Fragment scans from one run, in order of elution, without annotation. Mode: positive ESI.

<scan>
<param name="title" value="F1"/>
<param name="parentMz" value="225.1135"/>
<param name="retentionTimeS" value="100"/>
<MZ>99.0571 165.0601 209.1217 225.1122</MZ>
<intensity>258 203 313 999</intensity>
</scan>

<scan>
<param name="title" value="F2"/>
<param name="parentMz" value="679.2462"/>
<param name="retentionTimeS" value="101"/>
<MZ>165.0766 256.0838 261.1095 267.0441 337.1012 338.0997 365.0535 365.1349 365.1898 366.0536 366.1382 367.1435 417.1620 447.0568 505.1770 531.6820</MZ>
<intensity>27 20 22 22 600 158 32 999 26 39 364 38 22 21 28 30</intensity>
</scan>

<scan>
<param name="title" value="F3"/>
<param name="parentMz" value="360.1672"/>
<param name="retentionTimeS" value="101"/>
<MZ>105.0340 123.0475 155.0745 163.0731 164.0674 173.1406 199.0516 234.0835 251.0690 321.1542 321.1860 324.0248 324.0530 331.0633 345.1607 358.1839</MZ>
<intensity>443 140 105 999 107 114 158 78 69 87 98 105 110 119 82 151</intensity>
</scan>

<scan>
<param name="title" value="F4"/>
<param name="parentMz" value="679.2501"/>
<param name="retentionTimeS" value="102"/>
<MZ>247.0437 249.0488 336.9889 337.1022 338.0547 338.1081 365.0402 365.1352 366.0216 366.1034 366.1398 367.1370</MZ>
<intensity>22 20 28 487 26 67 46 999 21 69 249 63</intensity>
</scan>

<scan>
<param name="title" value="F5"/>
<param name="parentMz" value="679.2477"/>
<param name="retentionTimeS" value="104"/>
<MZ>337.1032 338.0573 338.1125 365.0118 365.1338 366.1388 367.0933 367.1444</MZ>
<intensity>358 29 117 38 999 317 20 46</intensity>
</scan>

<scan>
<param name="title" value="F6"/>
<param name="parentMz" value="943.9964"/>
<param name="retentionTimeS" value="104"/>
<MZ>169.0851 480.4808 545.9190 565.9771 658.9918 663.3573 717.2778 729.0573 770.0062 781.1813 853.2796 941.0437</MZ>
<intensity>493 786 373 586 466 373 253 999 426 772 200 440</intensity>
</scan>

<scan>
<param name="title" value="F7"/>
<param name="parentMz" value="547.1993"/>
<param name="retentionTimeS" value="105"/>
<MZ>189.0019 205.0320 233.0753 235.0253 261.0370 265.2588 336.9940 337.0271 337.1045 337.9955 338.1033 339.0844 343.1938 354.1956 387.1686 421.1389 431.0787 469.0114</MZ>
<intensity>33 25 226 24 21 21 48 50 999 31 202 40 21 27 26 31 32 23</intensity>
</scan>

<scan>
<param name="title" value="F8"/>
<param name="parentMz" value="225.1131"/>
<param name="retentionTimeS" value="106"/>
<MZ>123.0785 141.9615 143.1056 158.9536 159.9731 200.9562 216.9787 225.1154</MZ>
<intensity>161 141 130 78 268 121 121 999</intensity>
</scan>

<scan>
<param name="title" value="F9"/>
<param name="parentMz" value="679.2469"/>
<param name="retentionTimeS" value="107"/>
<MZ>337.1017 338.1004 365.0518 365.1324 366.0615 366.1412 367.1390</MZ>
<intensity>561 163 32 999 20 142 31</intensity>
</scan>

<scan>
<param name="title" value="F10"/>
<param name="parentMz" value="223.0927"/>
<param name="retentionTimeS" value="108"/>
<MZ>77.9562 106.0399 147.0701 150.0945 159.9660 179.0009 195.1102 198.9535 204.0632 205.0903 206.8901 207.1048</MZ>
<intensity>236 791 569 555 222 596 541 777 999 666 791 610</intensity>
</scan>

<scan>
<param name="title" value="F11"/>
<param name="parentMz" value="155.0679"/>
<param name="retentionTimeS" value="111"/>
<MZ>109.0611 109.0956 155.0685</MZ>
<intensity>258 258 999</intensity>
</scan>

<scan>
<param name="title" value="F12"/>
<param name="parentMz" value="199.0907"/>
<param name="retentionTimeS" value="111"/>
<MZ>83.0797 153.0502 165.0625 181.0969 194.9573 199.0931</MZ>
<intensity>74 105 85 80 80 999</intensity>
</scan>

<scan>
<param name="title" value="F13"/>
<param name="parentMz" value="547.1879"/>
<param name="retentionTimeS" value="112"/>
<MZ>133.9673 149.0659 181.0426 233.0764 269.0296 299.1397 303.0032 313.1933 337.1053 337.1780 338.1094 339.1185 348.1856 351.1383 365.1272 366.0543 370.1218 471.1465 520.6849</MZ>
<intensity>23 32 26 274 30 36 33 26 999 22 165 60 31 26 54 28 24 26 20</intensity>
</scan>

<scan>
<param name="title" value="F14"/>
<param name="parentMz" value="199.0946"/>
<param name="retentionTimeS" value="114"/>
<MZ>137.1035 141.0924 156.9585 181.0873 183.1034</MZ>
<intensity>789 757 999 854 564</intensity>
</scan>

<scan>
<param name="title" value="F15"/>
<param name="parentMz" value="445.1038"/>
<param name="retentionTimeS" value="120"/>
<MZ>138.9234 139.0412 149.0892 190.9985 217.0090 220.9985 233.0666 234.0723 234.0879 235.0964 241.0598 249.0679 263.1300 265.1486 293.0429 310.8638 333.0577 337.0816 339.0428 354.7991 389.2000 445.1090</MZ>
<intensity>60 71 59 48 49 43 75 47 49 39 36 41 61 115 40 47 42 36 43 42 45 999</intensity>
</scan>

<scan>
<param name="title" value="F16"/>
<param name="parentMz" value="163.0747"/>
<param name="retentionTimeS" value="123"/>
<MZ>105.0287 163.0737</MZ>
<intensity>367 999</intensity>
</scan>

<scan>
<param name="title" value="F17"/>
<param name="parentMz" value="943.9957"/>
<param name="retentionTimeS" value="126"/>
<MZ>250.9031 285.1190 337.0748 373.1969 417.1012 437.0997 468.9932 476.1588 526.1062 565.9695 575.1586 632.8876 658.0002 671.1262 677.9170 692.8734 735.1478 747.1309 795.1546 850.0579 894.0400 943.9980</MZ>
<intensity>38 56 25 37 34 37 46 57 45 37 27 37 74 42 51 59 40 34 41 48 29 999</intensity>
</scan>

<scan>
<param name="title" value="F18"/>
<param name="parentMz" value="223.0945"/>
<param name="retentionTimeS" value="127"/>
<MZ>121.0441 165.0829 169.0445 176.0749 187.0994 199.0347 207.0351 217.0818 223.0908</MZ>
<intensity>53 83 87 59 74 107 88 111 999</intensity>
</scan>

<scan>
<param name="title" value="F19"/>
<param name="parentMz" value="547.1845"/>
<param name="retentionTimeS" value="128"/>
<MZ>227.0979 233.0531 233.0784 243.0179 307.1071 336.0151 337.1029 338.1034 365.0671 365.1248 519.2224 526.4738</MZ>
<intensity>22 30 103 28 26 25 999 205 24 31 20 32</intensity>
</scan>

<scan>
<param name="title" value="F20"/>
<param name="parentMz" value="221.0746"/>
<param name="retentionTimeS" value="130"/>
<MZ>131.0765 185.1065 196.0089</MZ>
<intensity>519 999 839</intensity>
</scan>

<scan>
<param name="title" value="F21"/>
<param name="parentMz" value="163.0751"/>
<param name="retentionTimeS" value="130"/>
<MZ>105.0335 163.0730</MZ>
<intensity>118 999</intensity>
</scan>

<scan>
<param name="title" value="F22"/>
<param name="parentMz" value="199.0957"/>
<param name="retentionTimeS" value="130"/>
<MZ>99.0212 99.0467 100.0491 111.0866 139.0633 163.1533 165.0827 181.0286 181.0840 181.1288 182.0333 182.0662 182.0938 183.1222 194.9816 197.0028</MZ>
<intensity>243 340 173 265 86 173 130 303 999 275 238 275 270 227 200 383</intensity>
</scan>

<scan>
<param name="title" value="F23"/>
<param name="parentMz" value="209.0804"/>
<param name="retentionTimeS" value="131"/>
<MZ>105.0351 132.0764 149.0601 162.0820 163.0841 193.1137 209.0773</MZ>
<intensity>140 104 454 89 151 77 999</intensity>
</scan>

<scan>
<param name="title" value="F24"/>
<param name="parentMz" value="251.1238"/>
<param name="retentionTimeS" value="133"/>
<MZ>195.1222 197.0049 221.0851 235.0810 235.1259 246.0300 249.0696 251.1265</MZ>
<intensity>62 48 46 33 49 19 89 999</intensity>
</scan>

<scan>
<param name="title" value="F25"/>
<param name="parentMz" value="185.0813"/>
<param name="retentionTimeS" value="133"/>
<MZ>96.0868 123.0602 123.0801 125.0667 151.0776 153.0513 154.0504 155.0568 159.9747 167.0401 167.0674 168.0641 185.0780</MZ>
<intensity>46 175 69 146 146 181 146 83 138 106 92 146 999</intensity>
</scan>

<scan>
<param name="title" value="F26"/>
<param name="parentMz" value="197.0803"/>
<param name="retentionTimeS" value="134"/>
<MZ>105.0259 105.0392 125.0463 125.0625 137.0995 151.0376 151.1206 157.0729 179.0764 181.0837 182.0256 183.0527 197.0767</MZ>
<intensity>122 228 178 175 244 221 112 158 300 445 122 43 999</intensity>
</scan>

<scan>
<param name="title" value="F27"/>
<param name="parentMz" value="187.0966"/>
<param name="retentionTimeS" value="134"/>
<MZ>93.0694 111.0423 123.0812 123.9042 141.0865 153.9429 154.0381 163.1225 168.0642 169.0896 187.0994</MZ>
<intensity>148 216 385 59 96 142 197 114 123 389 999</intensity>
</scan>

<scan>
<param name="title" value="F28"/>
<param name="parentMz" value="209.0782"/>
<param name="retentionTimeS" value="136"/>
<MZ>105.0314 149.0545 149.0983 169.1231 178.0622 179.0177 181.0806 191.1185 194.0565 209.0771</MZ>
<intensity>59 289 168 261 174 34 174 130 456 999</intensity>
</scan>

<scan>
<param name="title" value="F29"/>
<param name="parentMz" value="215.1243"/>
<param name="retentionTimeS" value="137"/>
<MZ>111.0800 129.0463 137.0936 139.0451 139.0746 157.0901 158.1081 169.0900 179.0771 181.0902 199.1199 200.0991 215.1274</MZ>
<intensity>120 106 125 118 261 148 127 92 169 40 96 136 999</intensity>
</scan>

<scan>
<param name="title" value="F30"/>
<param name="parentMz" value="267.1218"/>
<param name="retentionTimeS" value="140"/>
<MZ>135.0936 189.0814 204.1224 217.0844 220.0856 251.0588 255.1222 261.0777 265.1047</MZ>
<intensity>572 177 551 999 562 510 437 500 260</intensity>
</scan>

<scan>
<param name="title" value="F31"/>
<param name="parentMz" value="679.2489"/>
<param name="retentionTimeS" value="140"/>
<MZ>315.1120 337.0997 337.1604 338.0732 338.1107 365.0504 365.1326 366.1390 367.1470 409.1711</MZ>
<intensity>20 531 24 51 80 67 999 171 29 32</intensity>
</scan>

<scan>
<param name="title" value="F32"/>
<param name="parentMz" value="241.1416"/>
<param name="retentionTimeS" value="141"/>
<MZ>80.0664 95.0476 101.0616 106.0315 109.0634 111.0522 111.0995 133.1087 163.0679 164.0665 179.0647 181.1299 195.0774 207.1337 223.1184 225.1545 241.1403</MZ>
<intensity>97 94 55 105 89 76 89 96 78 81 76 113 105 104 89 81 999</intensity>
</scan>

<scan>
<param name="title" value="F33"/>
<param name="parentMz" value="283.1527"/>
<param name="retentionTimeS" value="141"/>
<MZ>85.0909 85.1086 91.0502 95.0843 132.0159 139.1149 157.1309 163.1469 167.0593 177.1613 179.1562 181.1706 185.0820 215.0704 217.1122 227.2044 259.0234 265.1319 265.1635 267.1646 281.1219 283.1556</MZ>
<intensity>105 107 101 86 101 124 124 90 82 103 80 115 96 157 136 111 113 94 90 100 358 999</intensity>
</scan>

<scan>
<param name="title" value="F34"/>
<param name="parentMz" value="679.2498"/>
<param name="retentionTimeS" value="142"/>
<MZ>247.1089 337.1055 338.1108 365.1325 366.1425 367.1443 395.1350 554.0986</MZ>
<intensity>20 410 140 999 203 50 20 21</intensity>
</scan>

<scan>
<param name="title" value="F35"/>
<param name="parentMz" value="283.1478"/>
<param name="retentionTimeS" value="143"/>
<MZ>105.0368 149.1251 161.0979 163.0968 167.1442 171.1362 183.1047 209.1028 219.0652 225.0468 247.1609 249.1412 265.0944 265.2459 266.1947 267.1275 272.9019 273.0716 279.0784 281.1069 281.1346 283.1496</MZ>
<intensity>97 60 57 72 65 80 65 75 87 63 85 68 65 111 62 65 80 71 67 61 71 999</intensity>
</scan>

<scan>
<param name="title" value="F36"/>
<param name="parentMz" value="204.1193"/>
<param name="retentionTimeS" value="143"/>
<MZ>95.0846 101.0630 102.0227 113.0491 123.0855 133.1024 141.0810 151.0735 159.1038 169.0898 187.0970 188.0717 188.1041 188.1311</MZ>
<intensity>528 226 210 290 391 181 306 165 354 282 999 205 266 177</intensity>
</scan>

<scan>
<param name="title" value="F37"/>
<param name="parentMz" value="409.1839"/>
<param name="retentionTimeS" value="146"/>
<MZ>133.1033 180.1067 181.0522 203.0650 223.0507 239.1424 249.1419 261.0978 267.0497 267.2603 268.0869 275.0982 280.0889 317.1303 339.2214 340.2201 357.2157 359.1705 392.0433 407.1364 407.1965 409.1826</MZ>
<intensity>120 106 177 113 174 108 118 144 141 120 125 125 106 160 104 127 125 115 104 155 330 999</intensity>
</scan>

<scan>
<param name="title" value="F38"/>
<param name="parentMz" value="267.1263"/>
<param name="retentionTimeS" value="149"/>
<MZ>136.0454 161.0948 163.1015 173.0988 185.0149 187.0678 187.0977 197.0118 203.0777 205.1214 219.0834 231.0573 231.1044 249.1120 250.1109 251.0206 251.1692 265.1494 267.1230</MZ>
<intensity>192 222 154 145 222 376 137 252 81 73 213 209 218 820 132 196 248 222 999</intensity>
</scan>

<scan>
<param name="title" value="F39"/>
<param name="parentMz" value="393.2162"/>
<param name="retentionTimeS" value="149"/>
<MZ>105.0346 113.1284 133.0514 151.0268 160.9996 164.9799 166.0584 173.1011 178.0244 198.0865 226.2178 233.0718 236.0320 242.2073 267.0434 277.0216 306.0877 323.0266 357.1264 365.1464 391.0924 391.1778</MZ>
<intensity>457 626 963 626 518 481 590 686 529 529 457 349 277 698 650 409 999 301 602 397 433 493</intensity>
</scan>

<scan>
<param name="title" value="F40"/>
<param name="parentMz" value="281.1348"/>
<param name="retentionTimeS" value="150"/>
<MZ>153.1244 158.0089 167.0721 169.1157 181.1482 183.0864 188.0271 193.1169 205.0929 205.1249 217.1262 223.1367 247.2421 259.0785 262.1480 263.1316 265.0794 265.1102 265.1395 265.1816 279.1272 281.1361</MZ>
<intensity>60 39 35 41 48 52 35 32 52 31 31 48 60 32 53 58 48 43 128 63 54 999</intensity>
</scan>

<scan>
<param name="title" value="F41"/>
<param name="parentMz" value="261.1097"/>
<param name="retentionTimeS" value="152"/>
<MZ>83.0299 108.0931 163.1480 170.1222 177.0037 191.1027 195.1051 203.0566 205.0805 207.0825 207.2094 208.1480 225.1125 226.1178 226.1548 227.0997 243.1799 245.1277 257.1620</MZ>
<intensity>790 566 730 611 880 686 865 999 477 999 552 566 999 775 671 701 730 895 522</intensity>
</scan>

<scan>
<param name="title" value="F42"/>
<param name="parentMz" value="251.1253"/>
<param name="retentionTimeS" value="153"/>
<MZ>106.0744 165.0787 167.0953 171.0149 180.0260 183.0275 190.1197 192.1050 197.1012 205.0392 232.8696 245.0548 249.1431</MZ>
<intensity>726 590 999 757 560 575 197 666 878 787 696 409 635</intensity>
</scan>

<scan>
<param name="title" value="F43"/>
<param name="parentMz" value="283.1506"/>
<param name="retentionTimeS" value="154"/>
<MZ>97.0985 105.0290 139.0459 139.1152 169.1051 176.9981 195.1803 197.0069 207.1264 209.1991 229.0687 233.0678 243.0168 247.1385 249.1530 261.0187 265.1433 265.2635 266.1361 267.1647 281.1466 283.1502</MZ>
<intensity>46 64 49 58 51 58 48 46 46 65 53 52 43 43 43 45 275 105 46 55 58 999</intensity>
</scan>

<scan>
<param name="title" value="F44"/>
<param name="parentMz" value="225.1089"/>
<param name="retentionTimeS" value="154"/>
<MZ>121.0949 135.1249 139.0769 143.0681 145.0935 179.0788 179.1001 185.9292 192.0379 206.0584 207.0994 207.1418 208.1378 209.0846 209.1471 223.0144 225.1097</MZ>
<intensity>195 230 195 180 230 214 161 191 157 111 145 218 210 226 84 425 999</intensity>
</scan>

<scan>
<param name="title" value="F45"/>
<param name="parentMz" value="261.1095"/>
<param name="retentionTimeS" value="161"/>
<MZ>98.0570 133.0173 153.1345 161.1350 188.0859 189.1675 199.0658 205.0820 205.1108 207.1377 209.1523 219.0914 220.0918 223.0860 227.1169 227.1703 231.9944 233.0455 242.1416 244.1810 245.1270 261.1134</MZ>
<intensity>62 56 97 87 44 19 45 38 52 60 40 55 46 54 59 51 66 71 61 46 68 999</intensity>
</scan>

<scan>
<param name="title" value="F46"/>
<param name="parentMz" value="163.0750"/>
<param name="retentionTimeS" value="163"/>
<MZ>105.0293 163.0731</MZ>
<intensity>327 999</intensity>
</scan>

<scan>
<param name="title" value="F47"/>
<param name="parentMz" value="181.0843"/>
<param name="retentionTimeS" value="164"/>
<MZ>104.9943 125.0536 155.0728 159.9668 171.0510 181.0813</MZ>
<intensity>73 73 64 58 46 999</intensity>
</scan>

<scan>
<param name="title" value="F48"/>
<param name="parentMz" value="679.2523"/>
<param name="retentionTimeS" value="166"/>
<MZ>181.0639 337.1029 338.1106 339.1385 365.1357 366.1435 367.1552 368.1443</MZ>
<intensity>24 558 130 27 999 321 43 22</intensity>
</scan>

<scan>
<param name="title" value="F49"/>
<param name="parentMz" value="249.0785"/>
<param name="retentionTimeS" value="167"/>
<MZ>108.0499 134.0695 165.0905 181.0933 216.0672 219.0163 227.0308 231.0938 233.0757 237.0561 239.0413 249.0759</MZ>
<intensity>164 232 257 139 289 185 143 128 182 136 111 999</intensity>
</scan>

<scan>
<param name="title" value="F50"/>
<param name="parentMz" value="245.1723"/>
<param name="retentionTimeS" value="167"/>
<MZ>119.0885 127.1098 143.0730 146.1110 151.1117 153.1207 163.1184 173.1226 193.1241 197.1460 203.0274 206.0814 209.1167 209.1614 210.1414 211.1261 212.1497 227.1025 227.1613 245.1700</MZ>
<intensity>159 263 46 171 414 251 171 234 167 188 201 293 334 999 222 230 234 184 510 280</intensity>
</scan>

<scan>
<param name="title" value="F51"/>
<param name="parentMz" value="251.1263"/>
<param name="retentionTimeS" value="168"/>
<MZ>101.0575 117.0754 191.1417 205.0779 207.1133 216.1553 231.0497 233.0809 233.1618 234.1035 249.0471 249.1096 249.1354 251.1239</MZ>
<intensity>28 62 51 79 65 46 66 67 35 61 44 34 62 999</intensity>
</scan>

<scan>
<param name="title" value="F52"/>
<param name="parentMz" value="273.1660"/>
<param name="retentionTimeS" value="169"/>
<MZ>113.0589 127.1179 163.0780 165.0852 191.1082 193.0508 195.0334 214.0966 226.1261 238.2223 246.0417 255.0266 257.1418 271.1511 271.2201 273.1635</MZ>
<intensity>86 68 46 73 56 82 31 57 64 75 87 37 45 48 33 999</intensity>
</scan>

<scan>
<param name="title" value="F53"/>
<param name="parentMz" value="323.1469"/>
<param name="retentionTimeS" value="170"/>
<MZ>99.0461 125.0820 127.0733 141.0659 162.9848 164.0219 167.0811 179.0080 179.0720 185.1400 193.0815 195.1005 204.0463 231.1385 235.0314 243.1272 249.1153 275.0610 277.8535 283.2542 321.1343 323.1461</MZ>
<intensity>159 141 156 150 132 153 182 209 147 138 162 165 244 150 147 206 276 144 144 141 564 999</intensity>
</scan>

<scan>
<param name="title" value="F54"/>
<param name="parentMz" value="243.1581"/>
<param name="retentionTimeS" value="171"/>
<MZ>123.0811 143.0957 163.1134 171.1053 173.1327 179.1086 179.1861 183.0968 191.0933 191.1143 196.9902 201.1319 207.1162 207.1412 209.1399 225.0851 225.1023 225.1482 227.0844 233.0558 238.0415</MZ>
<intensity>401 452 496 306 306 335 277 802 292 408 248 408 95 197 430 365 306 999 241 335 314</intensity>
</scan>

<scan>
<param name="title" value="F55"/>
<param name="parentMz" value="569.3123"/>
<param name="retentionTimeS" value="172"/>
<MZ>175.0932 181.0435 227.1004 231.1060 249.1100 250.1183 251.1287 252.1307 267.0757 267.1227 267.1580 270.0191 273.0078 301.1027 312.9741 337.1045 338.1056 365.1162 381.1458 403.1392 566.3640 567.0522</MZ>
<intensity>45 66 56 56 999 138 101 94 64 721 73 62 45 47 44 147 80 63 64 53 45 46</intensity>
</scan>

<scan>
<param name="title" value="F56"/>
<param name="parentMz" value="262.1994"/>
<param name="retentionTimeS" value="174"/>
<MZ>99.0451 107.0737 109.1046 123.0840 125.0994 127.1172 128.1152 137.0904 167.1255 169.1074 175.0911 189.1160 191.1491 196.0103 209.1501 216.9714 227.1202 227.1586 228.1804 240.0910 245.1182 245.1443</MZ>
<intensity>87 63 76 81 61 166 67 64 55 55 56 116 64 54 143 80 119 999 140 61 84 161</intensity>
</scan>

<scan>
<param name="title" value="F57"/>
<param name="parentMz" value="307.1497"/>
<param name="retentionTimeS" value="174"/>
<MZ>157.1340 184.0768 186.1182 191.1284 209.1599 233.0975 237.0280 241.0697 245.1517 249.1039 251.1149 291.1046 291.1254 291.2021 300.0969 305.1583 305.2360 307.1515</MZ>
<intensity>100 113 72 115 129 94 111 97 109 109 115 113 123 30 129 135 117 999</intensity>
</scan>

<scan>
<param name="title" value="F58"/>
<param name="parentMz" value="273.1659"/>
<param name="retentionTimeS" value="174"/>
<MZ>159.1010 183.1019 189.1118 195.1541 208.1359 231.1433 244.9630 256.1143 257.1319 271.0810 273.1637</MZ>
<intensity>56 125 56 42 72 86 87 55 32 48 999</intensity>
</scan>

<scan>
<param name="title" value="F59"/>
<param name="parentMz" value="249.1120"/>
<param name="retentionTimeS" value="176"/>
<MZ>132.9977 157.0504 167.1027 187.0720 197.0155 198.9428 201.0926 204.1056 205.0514 209.0635 214.1110 215.0126 219.0658 227.1876 232.0491 233.1262 243.0708</MZ>
<intensity>176 198 450 736 999 549 417 604 483 626 604 329 384 121 571 494 516</intensity>
</scan>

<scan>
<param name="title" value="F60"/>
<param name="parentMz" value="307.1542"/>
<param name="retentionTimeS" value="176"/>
<MZ>89.0569 105.0340 165.0901 181.0581 187.0681 191.9976 205.0942 221.0841 229.1523 231.1340 237.0654 249.0630 262.0793 271.1103 273.1505 289.0967 289.1317 289.1671 291.1211 303.1857 305.1274 307.1514</MZ>
<intensity>446 789 195 266 215 220 302 277 215 266 241 323 184 277 236 456 230 430 174 241 266 999</intensity>
</scan>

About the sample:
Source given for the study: environmental samples
Mass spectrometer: maXis
Setting: temperate forest facility
Method: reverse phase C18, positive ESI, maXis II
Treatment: cadaver decomposition
Material: soil swab near human cadaver
Title: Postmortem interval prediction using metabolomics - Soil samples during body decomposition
